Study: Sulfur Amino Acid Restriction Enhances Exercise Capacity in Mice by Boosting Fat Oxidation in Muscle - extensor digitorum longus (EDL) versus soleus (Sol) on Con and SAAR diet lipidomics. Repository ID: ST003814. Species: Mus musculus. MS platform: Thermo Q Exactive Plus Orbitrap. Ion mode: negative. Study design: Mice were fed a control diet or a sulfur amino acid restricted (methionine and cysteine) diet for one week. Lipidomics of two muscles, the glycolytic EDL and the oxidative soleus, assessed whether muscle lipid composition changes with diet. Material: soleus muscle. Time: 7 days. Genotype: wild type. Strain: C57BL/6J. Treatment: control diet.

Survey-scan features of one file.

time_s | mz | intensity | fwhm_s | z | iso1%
1073 | 959.753 | 3.0e5 | 20 | 1 | 64
1073 | 922.401 | 1.5e5 | 14 | - | -
1073 | 760.275 | 1.3e5 | 13 | - | -
1073 | 497.167 | 1.0e5 | 103 | - | -
1073 | 773.775 | 9.9e4 | 17 | - | -
1074 | 997.765 | 4.2e5 | 66 | - | -
1074 | 958.740 | 1.9e5 | 20 | - | -
1075 | 939.849 | 1.3e5 | 133 | - | -
1075 | 640.633 | 1.0e5 | 25 | - | -
1077 | 798.720 | 2.0e5 | 11 | 1 | 52
1077 | 908.720 | 1.9e5 | 26 | - | -
1077 | 991.765 | 1.7e5 | 11 | 1 | 56
1077 | 742.666 | 1.5e5 | 84 | - | -
1077 | 625.614 | 1.4e5 | 26 | - | -
1077 | 684.599 | 1.4e5 | 18 | - | -
1077 | 774.674 | 1.1e5 | 11 | - | -
1078 | 768.710 | 2.8e5 | 11 | 1 | 43
1078 | 907.715 | 1.8e5 | 38 | - | -
1078 | 491.484 | 1.2e5 | 11 | - | -
1080 | 998.770 | 2.4e5 | 73 | - | -
1081 | 694.673 | 6.0e5 | 10 | 1 | 30
1081 | 873.865 | 1.8e5 | 10 | 1 | 80
1081 | 995.750 | 1.7e5 | 38 | 1 | 78
1081 | 657.597 | 1.6e5 | 38 | - | -
1081 | 780.595 | 1.4e5 | 61 | - | -
1082 | 934.738 | 1.9e5 | 39 | - | -
1084 | 976.745 | 8.4e5 | 14 | 1 | 69
1084 | 736.682 | 7.2e5 | 10 | 1 | 44
1084 | 792.630 | 1.7e5 | 8 | 1 | 60
1084 | 881.745 | 1.7e5 | 18 | 1 | 60
1084 | 913.896 | 1.5e5 | 10 | 1 | 52
1084 | 797.760 | 1.0e5 | 11 | - | -
1085 | 931.760 | 5.9e5 | 22 | 1 | 73
1085 | 619.641 | 5.8e5 | 40 | 1 | 56
1087 | 924.759 | 4.0e5 | 14 | - | -
1087 | 899.712 | 1.7e5 | 13 | - | -
1087 | 711.616 | 1.5e5 | 7 | - | -
1087 | 723.725 | 1.4e5 | 38 | - | -
1087 | 832.741 | 1.1e5 | 8 | - | -
1088 | 961.767 | 1.9e5 | 17 | 1 | 70
